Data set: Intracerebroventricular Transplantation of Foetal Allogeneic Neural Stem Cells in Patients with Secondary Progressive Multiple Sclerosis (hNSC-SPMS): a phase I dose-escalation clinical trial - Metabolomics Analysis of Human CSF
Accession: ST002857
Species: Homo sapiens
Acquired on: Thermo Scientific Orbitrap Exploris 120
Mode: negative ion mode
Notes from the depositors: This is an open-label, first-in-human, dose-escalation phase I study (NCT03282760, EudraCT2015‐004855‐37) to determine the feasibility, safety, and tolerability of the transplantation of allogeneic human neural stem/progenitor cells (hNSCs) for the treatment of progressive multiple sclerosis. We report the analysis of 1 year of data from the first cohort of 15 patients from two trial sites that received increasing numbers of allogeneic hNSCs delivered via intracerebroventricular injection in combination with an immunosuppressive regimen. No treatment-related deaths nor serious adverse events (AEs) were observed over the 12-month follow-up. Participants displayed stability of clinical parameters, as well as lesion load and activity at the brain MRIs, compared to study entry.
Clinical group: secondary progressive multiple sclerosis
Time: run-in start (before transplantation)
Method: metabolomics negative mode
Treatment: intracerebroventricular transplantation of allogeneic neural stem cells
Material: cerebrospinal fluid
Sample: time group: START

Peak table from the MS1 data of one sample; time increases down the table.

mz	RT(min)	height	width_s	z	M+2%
593.1224	2.31	4.7e5	3	1	-
512.0391	2.31	3.0e5	2	-	-
745.1181	2.31	2.0e5	4	-	-
399.2752	2.31	1.9e5	1	-	-
521.1373	2.31	1.9e5	6	-	-
391.0196	2.31	1.8e5	2	-	-
713.0143	2.31	1.5e5	1	-	-
597.1169	2.31	1.9e5	2	-	-
397.2545	2.31	1.3e5	6	-	-
781.0948	2.31	1.2e5	1	-	-
419.0507	2.32	1.4e6	1	-	-
147.9466	2.32	1.4e5	5	-	-
655.0685	2.32	1.3e5	3	-	-
734.1152	2.32	1.1e5	2	-	-
613.0758	2.32	8.5e4	1	-	-
705.0971	2.32	5.6e5	2	1	65
731.1393	2.32	3.8e5	3	1	23
269.2122	2.32	3.7e5	3	-	-
596.1201	2.32	2.7e5	3	-	-
377.0389	2.32	2.6e5	1	-	-
594.3750	2.32	1.1e5	4	-	-
612.3854	2.32	9.1e4	4	-	-
958.1506	2.32	9.0e4	2	-	-
114.9362	2.32	8.2e4	3	-	-
474.3880	2.32	9.2e4	2	-	-
269.2487	2.32	6.5e4	2	-	-
366.2226	2.33	9.5e5	8	-	-
445.0847	2.33	8.3e5	1	-	-
669.1205	2.33	6.7e5	2	1	43
526.0909	2.33	6.2e5	3	1	-
463.0954	2.33	6.0e5	1	-	-
221.1547	2.33	5.7e5	1	-	-
248.0799	2.33	4.9e5	6	2	-
197.1547	2.33	2.4e5	2	-	-
253.0753	2.33	2.3e5	1	-	-
732.1160	2.33	1.9e5	2	1	-
469.2922	2.33	1.8e5	3	-	-
392.3173	2.33	1.8e5	8	-	-
447.0815	2.33	1.6e5	2	-	-
366.1680	2.33	1.3e5	4	-	-
897.1522	2.33	1.2e5	5	-	-
421.2991	2.33	1.1e5	3	-	-
571.1117	2.33	1.0e5	3	-	-
479.1180	2.33	9.5e4	4	-	-
495.3179	2.33	7.5e4	2	-	-
173.0455	2.33	7.0e4	4	-	-
333.1381	2.33	3.3e5	1	-	-
429.3009	2.33	3.3e5	1	-	-
945.1830	2.33	3.2e5	3	1	50
943.1843	2.33	2.8e5	4	1	-
930.1334	2.33	2.8e5	3	-	-
561.0181	2.33	2.4e5	1	-	-
653.0476	2.33	2.0e5	2	-	-
525.0414	2.33	1.9e5	2	-	-
393.1594	2.33	1.8e5	2	-	-
527.0205	2.33	1.4e5	2	-	-
617.4822	2.33	1.3e5	5	-	-
352.2064	2.33	1.0e5	4	-	-
669.2985	2.33	8.5e4	3	-	-
163.0402	2.33	8.4e4	3	-	-
355.2491	2.34	1.8e5	2	-	-
509.0645	2.34	1.3e6	1	-	-
333.2284	2.34	8.9e5	1	-	-
489.0138	2.34	1.2e5	3	-	-
391.1254	2.34	1.1e5	3	-	-
817.1581	2.34	1.1e5	3	-	-
956.1517	2.34	9.1e4	3	-	-
298.1563	2.34	7.7e4	4	-	-
507.0308	2.35	7.6e5	2	1	-
413.0155	2.35	7.5e5	1	-	-
436.0410	2.35	7.1e5	1	1	-
437.0592	2.35	2.5e5	1	-	-
168.9894	2.35	8.7e4	4	-	-
377.0390	2.35	3.7e5	1	-	-
82.9541	2.35	3.3e5	10	-	-
282.9950	2.35	3.0e5	1	-	-
171.1027	2.35	1.3e5	4	-	-
427.1821	2.35	1.0e5	5	-	-
418.3256	2.35	8.9e4	2	-	-
581.0496	2.35	7.2e4	4	-	-
649.0890	2.36	2.1e5	1	-	-
497.0929	2.36	1.7e5	5	-	-
279.1637	2.36	1.3e5	1	-	-
411.2336	2.36	8.4e4	2	-	-
307.2002	2.36	7.5e4	4	-	-
343.1710	2.36	8.5e5	7	1	-
118.9269	2.36	7.4e5	8	-	-
515.4501	2.36	6.4e5	1	1	-
389.0402	2.36	5.3e5	3	1	20
515.0670	2.36	4.3e5	1	-	-
368.2656	2.36	2.9e5	6	-	-
517.0637	2.36	2.7e5	1	-	-
267.1578	2.36	2.4e5	1	-	-
440.0690	2.36	1.5e5	2	-	-
156.9124	2.36	1.3e5	4	-	-
401.1407	2.36	1.3e5	5	-	-
237.0441	2.36	1.2e5	1	-	-
789.1443	2.36	9.3e4	2	-	-
806.1351	2.37	6.1e5	2	1	43
65.0145	2.37	5.1e5	2	-	-
297.2435	2.37	2.3e5	3	-	-
803.1605	2.37	2.0e5	2	1	-
659.0273	2.37	1.5e5	3	-	-
821.1164	2.37	1.3e5	2	1	-
138.8602	2.37	1.2e5	5	-	-
559.0389	2.37	6.9e5	1	1	60
586.0577	2.37	2.5e5	1	-	-
805.1042	2.37	1.4e5	5	-	-
563.2486	2.37	1.1e5	4	-	-
417.2856	2.37	1.1e5	2	-	-
443.2592	2.37	9.5e4	4	-	-
300.0301	2.37	8.7e4	1	-	-
266.1512	2.37	6.6e4	3	-	-
445.1126	2.37	1.3e5	3	-	-
468.9886	2.37	1.3e5	1	-	-
95.9523	2.37	1.2e5	6	-	-
393.2959	2.37	8.6e4	4	-	-
599.0603	2.38	1.2e6	1	-	-
519.1036	2.38	1.0e6	2	1	-
601.0570	2.38	4.6e5	1	-	-
647.1274	2.38	4.4e5	3	1	-
441.2630	2.38	2.9e5	6	-	-
672.1491	2.38	2.3e5	2	-	-
373.0623	2.38	1.6e5	1	-	-
277.0514	2.38	1.2e5	1	-	-
309.1743	2.38	1.1e5	5	-	-
199.1704	2.38	1.0e5	2	-	-
379.2445	2.38	8.8e4	5	-	-
257.1759	2.38	7.6e4	1	-	-
411.2699	2.38	5.1e5	1	-	-
366.2176	2.38	2.9e5	3	-	-
585.5287	2.38	2.4e5	3	-	-
87.0088	2.38	2.4e5	11	-	-
651.0862	2.38	1.8e5	1	-	-
112.9993	2.38	1.2e5	3	-	-
247.0439	2.39	9.3e5	1	-	-
169.0345	2.39	8.5e5	1	-	-
265.1480	2.39	6.2e5	8	-	-
89.0244	2.39	5.8e5	18	-	-
419.3017	2.39	4.8e5	2	-	-
118.9328	2.39	4.6e5	2	-	-
166.9937	2.39	2.9e5	9	-	-
649.0888	2.39	2.8e5	2	-	-
450.0928	2.39	1.3e6	1	1	-
311.1687	2.39	1.3e6	9	1	-
211.0464	2.39	1.2e6	1	-	-
595.1017	2.39	1.0e6	2	1	37
239.0775	2.39	8.7e5	2	-	-
645.1303	2.39	8.5e5	3	1	-
300.0258	2.39	6.9e5	2	-	-
359.0475	2.39	6.8e5	2	-	-
505.0515	2.39	6.7e5	1	-	-
297.1532	2.39	6.2e5	10	-	-
510.3649	2.39	5.4e5	6	-	-
282.9952	2.39	4.9e5	1	-	-
701.5941	2.39	4.9e5	1	-	-
465.3074	2.39	4.2e5	6	-	-
135.9710	2.39	3.5e5	2	-	-
94.9808	2.39	3.2e5	2	-	-
116.9725	2.39	2.9e5	10	-	-
167.0202	2.39	2.8e5	2	-	-
549.2898	2.39	2.7e5	2	-	-
99.9258	2.39	2.6e5	4	-	-
103.0401	2.39	2.5e5	7	-	-
74.9900	2.39	2.5e5	5	-	-
236.0963	2.39	2.5e5	6	-	-
535.4028	2.39	2.4e5	2	-	-
677.5496	2.39	1.9e5	2	-	-
534.3545	2.39	1.9e5	2	-	-
143.9914	2.39	1.8e5	5	-	-
579.1250	2.39	1.7e5	2	-	-
462.1163	2.39	1.6e5	3	-	-
615.3595	2.39	1.3e5	2	-	-
407.2655	2.40	1.5e6	3	-	-
339.1998	2.40	6.3e5	10	-	-
68.9958	2.40	3.9e5	11	-	-
669.1749	2.40	3.1e5	3	-	-
449.2943	2.40	2.5e5	8	-	-
723.1251	2.40	2.4e5	1	-	-
485.2707	2.40	2.1e5	2	-	-
779.5169	2.40	2.1e5	4	-	-
454.2744	2.40	1.9e5	2	-	-
285.2436	2.40	1.9e5	2	-	-
407.2570	2.40	1.1e6	1	-	-
432.3050	2.40	5.2e5	2	-	-
433.0664	2.41	1.3e6	1	1	-
503.0652	2.41	1.2e6	1	-	-
523.1163	2.41	9.7e5	1	-	-
228.9662	2.41	8.9e5	1	-	-
445.0848	2.41	8.2e5	1	-	-
376.0409	2.41	7.7e5	1	-	-
302.0050	2.41	6.7e5	1	-	-
303.0025	2.41	5.2e5	1	-	-
92.0215	2.41	2.9e5	2	-	-
581.1041	2.42	1.4e6	1	1	-
585.0989	2.42	1.4e6	1	1	-
539.0935	2.42	1.1e6	1	1	24
453.0367	2.42	6.3e5	2	-	-
232.9246	2.42	5.4e5	1	-	-
305.9638	2.42	4.6e5	2	-	-
